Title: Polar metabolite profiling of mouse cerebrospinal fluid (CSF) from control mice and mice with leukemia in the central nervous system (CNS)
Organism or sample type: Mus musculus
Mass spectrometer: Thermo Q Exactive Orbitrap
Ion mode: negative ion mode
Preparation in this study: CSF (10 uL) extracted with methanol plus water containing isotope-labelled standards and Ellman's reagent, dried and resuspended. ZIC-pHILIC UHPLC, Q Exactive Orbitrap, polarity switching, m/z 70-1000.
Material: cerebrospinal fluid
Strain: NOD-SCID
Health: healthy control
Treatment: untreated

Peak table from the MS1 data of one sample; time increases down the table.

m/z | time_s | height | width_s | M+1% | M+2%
155.018 | 577 | 5.0e5 | 11 | - | -
138.056 | 577 | 4.8e5 | 14 | - | -
227.068 | 577 | 4.6e5 | 5 | - | -
207.015 | 577 | 4.3e5 | 13 | - | -
333.028 | 578 | 5.1e6 | 21 | - | -
422.004 | 578 | 1.8e6 | 10 | 7 | -
182.010 | 579 | 4.6e6 | 18 | - | -
291.072 | 579 | 4.5e6 | 14 | 14 | 6
465.070 | 579 | 1.8e6 | 29 | - | -
383.064 | 579 | 1.7e6 | 13 | 15 | -
371.048 | 579 | 1.6e6 | 23 | - | -
219.051 | 579 | 1.5e6 | 41 | - | -
171.030 | 579 | 1.4e6 | 75 | - | -
350.042 | 579 | 9.4e5 | 19 | - | -
435.060 | 579 | 8.6e5 | 19 | - | -
295.067 | 579 | 8.0e5 | 32 | - | -
241.036 | 579 | 6.6e5 | 18 | - | -
337.089 | 579 | 5.5e5 | 15 | - | -
364.089 | 579 | 5.2e5 | 5 | - | -
132.030 | 579 | 4.7e5 | 8 | - | -
360.026 | 579 | 4.5e5 | 5 | - | -
94.030 | 579 | 4.4e5 | 18 | - | -
248.050 | 580 | 1.8e6 | 13 | 21 | 18
332.031 | 580 | 1.4e6 | 17 | - | -
401.058 | 580 | 5.2e6 | 13 | 13 | -
351.038 | 580 | 3.9e6 | 18 | 13 | -
463.054 | 580 | 1.1e6 | 15 | 9 | -
183.030 | 580 | 8.6e5 | 54 | - | -
315.036 | 580 | 7.6e5 | 23 | - | -
334.032 | 580 | 6.8e5 | 16 | - | -
426.058 | 580 | 6.5e5 | 12 | - | -
380.052 | 580 | 6.4e5 | 16 | - | -
396.999 | 580 | 4.9e5 | 10 | - | -
170.046 | 580 | 4.8e5 | 30 | - | -
464.073 | 580 | 4.8e5 | 19 | - | -
483.099 | 580 | 4.7e5 | 8 | - | -
419.067 | 582 | 1.8e6 | 15 | - | -
292.068 | 582 | 2.6e6 | 22 | 11 | -
381.049 | 582 | 2.5e6 | 16 | 14 | -
408.048 | 582 | 2.4e6 | 13 | - | -
427.054 | 582 | 2.3e6 | 13 | - | -
259.046 | 582 | 1.8e6 | 15 | - | -
257.031 | 582 | 1.3e6 | 30 | - | -
397.044 | 582 | 9.2e5 | 19 | - | -
156.030 | 582 | 7.2e5 | 48 | - | -
108.043 | 582 | 7.2e5 | 18 | - | -
131.024 | 582 | 6.7e5 | 19 | - | -
297.883 | 582 | 6.5e5 | 53 | - | -
349.023 | 582 | 6.0e5 | 27 | - | -
523.075 | 582 | 5.7e5 | 35 | - | -
505.064 | 582 | 4.9e5 | 31 | - | -
343.031 | 582 | 4.8e5 | 24 | - | -
205.036 | 582 | 4.7e5 | 10 | - | -
168.030 | 582 | 4.6e5 | 16 | - | -
483.080 | 582 | 4.5e5 | 18 | - | -
380.037 | 582 | 4.5e5 | 18 | - | -
271.046 | 583 | 1.1e6 | 31 | - | -
278.052 | 583 | 7.2e5 | 13 | - | -
495.081 | 583 | 7.0e5 | 19 | - | -
74.025 | 584 | 3.2e6 | 16 | - | -
210.034 | 584 | 7.4e5 | 19 | - | -
288.084 | 584 | 6.8e5 | 8 | - | -
382.101 | 585 | 5.6e5 | 11 | - | -
121.041 | 585 | 2.3e6 | 84 | - | -
322.050 | 585 | 5.8e5 | 21 | - | -
257.982 | 586 | 1.1e6 | 4 | - | -
586.993 | 586 | 7.2e5 | 5 | - | -
426.938 | 586 | 5.3e5 | 8 | - | -
95.980 | 587 | 6.9e5 | 68 | - | -
322.078 | 587 | 6.8e5 | 38 | - | -
216.051 | 587 | 4.7e5 | 16 | - | -
405.068 | 588 | 4.1e6 | 22 | 19 | -
321.047 | 588 | 4.2e6 | 29 | - | -
304.068 | 588 | 3.0e6 | 21 | - | -
204.023 | 588 | 1.3e6 | 16 | - | -
391.089 | 588 | 1.0e6 | 33 | - | -
317.052 | 588 | 9.2e5 | 16 | - | -
389.073 | 588 | 8.4e5 | 18 | - | -
185.009 | 588 | 8.2e5 | 41 | - | -
390.049 | 588 | 5.3e5 | 51 | - | -
395.028 | 588 | 5.2e5 | 15 | - | -
96.977 | 588 | 4.4e5 | 37 | - | -
273.025 | 590 | 5.1e6 | 16 | 10 | -
339.960 | 590 | 2.9e6 | 16 | - | -
135.036 | 590 | 1.0e6 | 8 | - | -
197.996 | 590 | 9.9e5 | 11 | - | -
125.002 | 590 | 6.1e5 | 54 | - | -
145.020 | 590 | 4.5e5 | 8 | - | -
174.088 | 592 | 1.5e6 | 13 | - | -
151.051 | 592 | 1.4e6 | 121 | - | -
131.083 | 592 | 1.4e6 | 13 | - | -
130.051 | 592 | 1.1e6 | 81 | - | -
200.986 | 592 | 6.2e5 | 62 | - | -
139.051 | 592 | 5.8e5 | 53 | - | -
305.071 | 592 | 5.5e5 | 14 | - | -
333.047 | 593 | 4.6e6 | 16 | - | -
123.056 | 593 | 4.0e6 | 99 | - | -
134.046 | 593 | 2.9e6 | 18 | - | -
249.062 | 593 | 2.8e6 | 14 | - | -
229.036 | 593 | 2.6e6 | 14 | - | -
152.060 | 593 | 2.6e6 | 14 | - | -
135.026 | 593 | 1.2e6 | 8 | - | -
381.105 | 593 | 9.2e5 | 27 | - | -
251.041 | 593 | 8.7e5 | 22 | - | -
295.885 | 593 | 8.6e5 | 51 | - | -
135.025 | 593 | 8.3e5 | 29 | - | -
192.052 | 593 | 5.2e5 | 13 | - | -
201.052 | 593 | 4.9e5 | 11 | - | -
431.047 | 593 | 4.6e5 | 13 | - | -
301.057 | 594 | 1.6e6 | 18 | 18 | -
316.068 | 594 | 1.0e6 | 16 | - | -
306.986 | 595 | 5.4e6 | 10 | 10 | -
396.961 | 595 | 4.1e6 | 8 | - | -
239.115 | 595 | 3.5e6 | 13 | - | -
137.036 | 595 | 5.8e5 | 8 | - | -
153.991 | 595 | 5.6e5 | 19 | - | -
475.054 | 595 | 4.4e5 | 18 | - | -
201.041 | 596 | 3.6e6 | 18 | 10 | -
378.037 | 596 | 9.4e5 | 11 | - | -
197.978 | 596 | 9.3e5 | 13 | - | -
261.025 | 596 | 7.5e5 | 18 | - | -
198.018 | 596 | 5.2e5 | 10 | - | -
448.063 | 596 | 5.1e5 | 8 | - | -
541.997 | 596 | 4.5e5 | 13 | - | -
193.035 | 598 | 5.5e6 | 13 | 7 | -
362.042 | 598 | 1.7e6 | 33 | - | -
144.030 | 598 | 1.5e6 | 107 | - | -
272.041 | 598 | 1.1e6 | 22 | - | -
166.054 | 598 | 6.2e5 | 72 | - | -
240.118 | 598 | 5.6e5 | 10 | - | -
194.046 | 598 | 5.3e5 | 30 | - | -
156.001 | 598 | 5.1e5 | 11 | - | -
230.031 | 598 | 4.8e5 | 13 | - | -
418.044 | 598 | 4.4e5 | 13 | - | -
447.060 | 599 | 3.1e6 | 11 | - | -
493.065 | 599 | 1.4e6 | 16 | - | -
321.083 | 599 | 1.3e6 | 33 | - | -
477.070 | 600 | 3.0e6 | 11 | 20 | -
257.982 | 600 | 1.6e6 | 8 | - | -
377.018 | 600 | 1.5e6 | 12 | 15 | -
362.054 | 600 | 1.0e6 | 11 | - | -
446.063 | 600 | 9.8e5 | 11 | - | -
202.036 | 600 | 9.7e5 | 24 | - | -
361.023 | 600 | 8.3e5 | 56 | - | -
374.054 | 600 | 8.0e5 | 14 | - | -
294.994 | 600 | 7.8e5 | 12 | - | -
319.079 | 600 | 7.1e5 | 25 | - | -
246.062 | 600 | 6.6e5 | 28 | - | -
345.047 | 600 | 6.6e5 | 57 | - | -
308.981 | 600 | 5.4e5 | 10 | - | -
337.049 | 600 | 4.6e5 | 11 | - | -
90.028 | 600 | 4.6e5 | 10 | - | -
322.972 | 600 | 4.4e5 | 21 | - | -
376.022 | 600 | 4.4e5 | 11 | - | -
232.046 | 601 | 8.4e5 | 25 | - | -
425.004 | 601 | 3.5e6 | 10 | 15 | 9
118.999 | 601 | 2.2e6 | 16 | - | -
213.002 | 601 | 1.0e6 | 14 | - | -
398.054 | 601 | 1.0e6 | 14 | 40 | -
217.016 | 601 | 8.7e5 | 13 | - | -
188.057 | 601 | 8.5e5 | 14 | - | -
502.981 | 601 | 8.5e5 | 11 | 36 | -
599.021 | 601 | 5.9e5 | 8 | - | -
650.041 | 601 | 5.8e5 | 29 | - | -
476.073 | 601 | 5.8e5 | 15 | - | -
247.094 | 601 | 5.3e5 | 18 | - | -
396.970 | 601 | 5.1e5 | 6 | - | -
168.030 | 601 | 5.0e5 | 22 | - | -
461.075 | 601 | 4.8e5 | 14 | - | -
405.017 | 601 | 4.8e5 | 10 | - | -
230.067 | 601 | 4.4e5 | 8 | - | -
405.029 | 602 | 1.8e6 | 12 | 25 | -
262.065 | 602 | 5.7e5 | 16 | - | -
503.055 | 603 | 2.7e6 | 13 | 25 | 7
364.070 | 603 | 1.9e6 | 14 | 29 | -
137.041 | 603 | 1.7e6 | 13 | - | -
257.982 | 603 | 1.3e6 | 3 | - | -
465.089 | 603 | 8.8e5 | 19 | - | -
367.089 | 603 | 7.7e5 | 38 | 6 | -
132.030 | 603 | 5.9e5 | 24 | - | -
406.993 | 603 | 5.1e5 | 10 | - | -
193.062 | 603 | 4.9e5 | 27 | - | -
506.059 | 604 | 5.5e6 | 13 | 20 | 10
279.940 | 604 | 2.6e6 | 18 | - | -
307.031 | 604 | 1.0e6 | 14 | - | -
197.996 | 604 | 7.7e5 | 16 | - | -
304.061 | 604 | 5.0e5 | 12 | - | -
469.084 | 604 | 4.7e5 | 18 | - | -
279.948 | 606 | 4.5e5 | 14 | - | -
251.052 | 606 | 3.0e6 | 18 | 9 | -
212.020 | 606 | 1.8e6 | 13 | - | -
198.041 | 606 | 1.5e6 | 21 | - | -
181.014 | 606 | 1.1e6 | 22 | - | -
453.089 | 606 | 7.5e5 | 18 | - | -
137.025 | 606 | 6.7e5 | 37 | - | -
171.007 | 608 | 5.2e6 | 13 | - | -
261.062 | 608 | 4.2e6 | 22 | - | -
297.026 | 608 | 2.9e6 | 13 | - | -
221.030 | 608 | 2.1e6 | 15 | - | -
403.052 | 608 | 1.3e6 | 14 | - | -
361.042 | 608 | 1.1e6 | 19 | - | -
174.077 | 608 | 1.1e6 | 73 | - | -
320.035 | 608 | 9.4e5 | 13 | - | -
201.004 | 608 | 6.3e5 | 13 | - | -
228.052 | 608 | 6.1e5 | 19 | - | -
264.073 | 608 | 5.5e5 | 22 | - | -
125.036 | 608 | 5.5e5 | 49 | - | -
225.041 | 608 | 5.2e5 | 22 | - | -
417.068 | 608 | 5.2e5 | 33 | - | -
166.015 | 608 | 5.0e5 | 49 | - | -
192.051 | 608 | 4.7e5 | 13 | - | -
185.046 | 608 | 4.6e5 | 16 | - | -
186.039 | 608 | 4.5e5 | 10 | - | -
125.995 | 608 | 4.4e5 | 16 | - | -
291.084 | 609 | 2.1e6 | 13 | 12 | -
439.110 | 609 | 1.9e6 | 30 | - | -
359.063 | 609 | 1.0e6 | 21 | - | -
458.041 | 609 | 6.6e5 | 25 | 12 | -
155.001 | 609 | 4.3e6 | 86 | 9 | -
126.020 | 609 | 2.7e6 | 83 | - | -
213.982 | 609 | 2.2e6 | 97 | - | -
387.058 | 609 | 1.2e6 | 43 | - | -
415.053 | 609 | 7.5e5 | 22 | - | -
100.988 | 609 | 6.4e5 | 11 | - | -
153.991 | 609 | 6.3e5 | 16 | - | -
219.176 | 609 | 4.4e5 | 38 | - | -
332.063 | 610 | 8.4e5 | 27 | - | -
189.052 | 611 | 1.4e6 | 37 | - | -
197.978 | 611 | 9.2e5 | 30 | - | -
197.996 | 611 | 6.8e5 | 13 | - | -
226.036 | 611 | 6.2e5 | 14 | - | -
353.073 | 611 | 6.1e5 | 38 | - | -
205.036 | 611 | 6.0e5 | 14 | - | -
207.051 | 611 | 5.3e5 | 33 | - | -
154.051 | 611 | 5.3e5 | 24 | - | -
314.052 | 611 | 5.0e5 | 38 | - | -
395.084 | 611 | 4.6e5 | 25 | - | -
298.029 | 611 | 4.5e5 | 13 | - | -
336.047 | 612 | 3.6e6 | 70 | - | -
320.063 | 612 | 2.6e6 | 51 | 18 | -
223.046 | 612 | 2.4e6 | 11 | - | -
289.057 | 612 | 1.9e6 | 13 | 3 | -
262.057 | 612 | 1.4e6 | 11 | - | -
357.047 | 612 | 1.1e6 | 22 | 17 | -
419.083 | 612 | 8.1e5 | 17 | - | -
215.020 | 612 | 7.4e5 | 24 | - | -
90.028 | 612 | 7.1e5 | 11 | - | -
184.025 | 612 | 7.0e5 | 53 | - | -
268.030 | 612 | 4.7e5 | 9 | - | -
176.057 | 612 | 4.7e5 | 16 | - | -
256.046 | 612 | 4.5e5 | 14 | - | -
227.020 | 612 | 4.4e5 | 13 | - | -
317.016 | 612 | 4.3e5 | 14 | - | -
210.029 | 614 | 2.8e6 | 13 | - | -
382.080 | 614 | 1.1e6 | 13 | 21 | -
191.011 | 614 | 7.9e5 | 24 | - | -
206.031 | 614 | 4.4e5 | 6 | - | -
337.041 | 615 | 1.9e6 | 19 | - | -
127.999 | 616 | 3.2e6 | 70 | - | -
274.105 | 616 | 2.7e6 | 12 | 14 | -
355.052 | 616 | 1.1e6 | 14 | - | -
371.048 | 616 | 1.1e6 | 16 | - | -
78.959 | 616 | 4.9e5 | 10 | - | -
228.015 | 616 | 4.5e5 | 15 | - | -
222.062 | 617 | 7.9e5 | 11 | - | -
129.014 | 617 | 7.6e5 | 10 | - | -
289.020 | 617 | 6.3e5 | 12 | - | -
243.015 | 617 | 4.4e5 | 25 | - | -
376.022 | 617 | 4.4e5 | 10 | - | -
157.014 | 619 | 1.2e6 | 84 | - | -
76.970 | 619 | 7.7e5 | 45 | - | -
299.041 | 619 | 5.1e5 | 21 | - | -
289.001 | 619 | 4.9e5 | 8 | - | -
436.054 | 619 | 4.7e5 | 15 | - | -
381.049 | 620 | 4.3e6 | 15 | 11 | -
231.015 | 620 | 1.5e6 | 11 | - | -
129.014 | 620 | 1.3e6 | 5 | - | -
380.052 | 620 | 1.2e6 | 15 | - | -
147.036 | 620 | 1.2e6 | 8 | - | -
393.038 | 620 | 1.2e6 | 13 | - | -
423.040 | 620 | 9.6e5 | 8 | - | -
130.015 | 620 | 7.0e5 | 60 | - | -
458.903 | 620 | 6.4e5 | 22 | - | -
343.029 | 620 | 5.8e5 | 14 | - | -
290.052 | 620 | 5.8e5 | 21 | - | -
412.051 | 620 | 5.7e5 | 8 | - | -
363.069 | 620 | 5.6e5 | 11 | - | -
439.054 | 620 | 4.4e5 | 13 | - | -
361.018 | 621 | 1.2e6 | 9 | - | -
441.051 | 621 | 9.4e5 | 13 | - | -
425.004 | 622 | 2.5e6 | 13 | 16 | -
443.014 | 622 | 2.1e6 | 14 | 13 | -
191.028 | 622 | 1.6e6 | 17 | - | -
217.016 | 622 | 1.5e6 | 14 | - | -
502.981 | 622 | 1.3e6 | 8 | 25 | -
397.044 | 622 | 1.2e6 | 14 | - | -
353.054 | 622 | 1.1e6 | 13 | - | -
520.991 | 622 | 8.4e5 | 11 | 41 | -
511.075 | 622 | 7.9e5 | 11 | - | -
347.043 | 622 | 5.7e5 | 12 | - | -
231.051 | 623 | 3.1e6 | 16 | - | -
335.062 | 623 | 4.4e6 | 14 | 17 | -
191.011 | 623 | 1.9e6 | 13 | - | -
315.036 | 623 | 8.3e5 | 17 | - | -
257.982 | 623 | 7.6e5 | 4 | - | -
289.029 | 623 | 6.7e5 | 11 | - | -
461.024 | 623 | 4.9e5 | 11 | - | -
481.065 | 623 | 4.8e5 | 17 | - | -
147.077 | 623 | 4.4e5 | 17 | - | -
599.020 | 625 | 7.5e5 | 11 | 17 | -
130.999 | 625 | 2.2e6 | 24 | - | -
617.033 | 625 | 9.6e5 | 10 | 30 | -
137.036 | 625 | 6.9e5 | 29 | - | -
118.023 | 625 | 6.2e5 | 33 | - | -
635.043 | 625 | 5.0e5 | 11 | 37 | -
155.000 | 627 | 2.8e6 | 6 | - | -
191.012 | 627 | 1.5e6 | 19 | - | -
208.046 | 627 | 9.3e5 | 21 | - | -
163.017 | 627 | 7.4e5 | 6 | - | -
128.980 | 627 | 6.9e5 | 22 | - | -
232.054 | 627 | 5.5e5 | 5 | - | -
73.029 | 628 | 4.8e6 | 24 | - | -
172.025 | 628 | 1.6e6 | 29 | - | -
191.029 | 628 | 1.5e6 | 10 | - | -
128.007 | 628 | 9.1e5 | 24 | - | -
174.013 | 628 | 7.4e5 | 8 | - | -
154.051 | 628 | 6.7e5 | 38 | - | -
337.049 | 628 | 6.4e5 | 8 | - | -
212.056 | 628 | 5.9e5 | 29 | - | -
536.986 | 628 | 5.1e5 | 13 | - | -
394.044 | 628 | 4.6e5 | 5 | - | -
633.028 | 629 | 1.1e6 | 11 | - | -
306.083 | 629 | 4.7e5 | 35 | - | -
189.021 | 630 | 1.7e6 | 16 | - | -
615.017 | 630 | 1.7e6 | 10 | 17 | -
233.011 | 630 | 1.6e6 | 14 | - | -
163.032 | 630 | 1.5e6 | 11 | - | -
129.023 | 630 | 1.4e6 | 14 | - | -
518.976 | 630 | 1.4e6 | 11 | 25 | -
163.018 | 630 | 1.3e6 | 10 | - | -
152.981 | 630 | 8.3e5 | 22 | - | -
166.051 | 630 | 8.1e5 | 17 | - | -
346.079 | 630 | 8.0e5 | 10 | - | -
177.031 | 630 | 8.0e5 | 60 | - | -
459.009 | 630 | 7.6e5 | 10 | - | -
421.024 | 630 | 7.5e5 | 14 | - | -
129.058 | 630 | 6.0e5 | 22 | - | -
211.025 | 630 | 5.7e5 | 37 | - | -
189.041 | 630 | 5.6e5 | 10 | - | -
213.041 | 630 | 5.1e5 | 14 | - | -
255.233 | 630 | 4.4e5 | 6 | - | -
440.999 | 631 | 4.2e6 | 13 | 16 | -
649.022 | 631 | 7.6e5 | 11 | - | -
183.007 | 631 | 4.6e6 | 27 | - | -
146.046 | 631 | 4.2e6 | 29 | - | -
118.999 | 631 | 3.3e6 | 13 | - | -
316.068 | 631 | 2.5e6 | 14 | 17 | -
129.024 | 631 | 2.0e6 | 16 | - | -
631.012 | 631 | 1.6e6 | 10 | 32 | -
228.997 | 631 | 1.5e6 | 13 | - | -
378.037 | 631 | 1.5e6 | 17 | - | -
647.007 | 631 | 1.2e6 | 3 | 10 | -
99.056 | 631 | 9.4e5 | 14 | - | -
534.970 | 631 | 8.8e5 | 11 | - | -
369.047 | 631 | 7.4e5 | 16 | - | -
260.041 | 631 | 6.6e5 | 14 | - | -
84.045 | 631 | 6.1e5 | 16 | - | -
509.059 | 631 | 5.8e5 | 15 | - | -
223.025 | 631 | 5.6e5 | 17 | - | -
230.067 | 631 | 5.4e5 | 5 | - | -
235.046 | 631 | 5.4e5 | 17 | - | -
164.035 | 631 | 4.8e5 | 24 | - | -
453.994 | 633 | 4.1e6 | 11 | 19 | -
438.983 | 633 | 3.3e6 | 11 | 20 | -
437.019 | 633 | 2.2e6 | 13 | 16 | -
110.025 | 633 | 5.1e6 | 32 | - | -
129.014 | 633 | 1.9e6 | 14 | - | -
114.020 | 633 | 1.5e6 | 24 | - | -
247.031 | 633 | 1.2e6 | 5 | - | -
137.035 | 633 | 5.8e5 | 10 | - | -
179.046 | 633 | 5.5e5 | 19 | - | -
275.125 | 633 | 5.1e5 | 8 | - | -
131.026 | 633 | 4.7e5 | 8 | - | -
147.056 | 633 | 4.6e5 | 29 | - | -
341.073 | 635 | 1.8e6 | 21 | - | -
98.025 | 635 | 1.8e6 | 56 | - | -
456.993 | 635 | 1.6e6 | 11 | 15 | -
246.975 | 635 | 1.6e6 | 10 | - | -
207.005 | 635 | 1.1e6 | 8 | - | -
247.967 | 635 | 9.3e5 | 11 | - | -
164.996 | 635 | 8.6e5 | 22 | - | -
291.053 | 635 | 8.4e5 | 3 | - | -
207.051 | 635 | 6.4e5 | 13 | - | -
437.006 | 635 | 5.6e5 | 7 | - | -
325.078 | 636 | 2.9e6 | 13 | - | -
379.033 | 636 | 4.9e6 | 17 | 13 | -
436.976 | 636 | 2.3e6 | 15 | 23 | -
251.041 | 636 | 9.6e5 | 23 | - | -
194.046 | 636 | 8.1e5 | 27 | - | -
184.062 | 636 | 6.8e5 | 35 | - | -
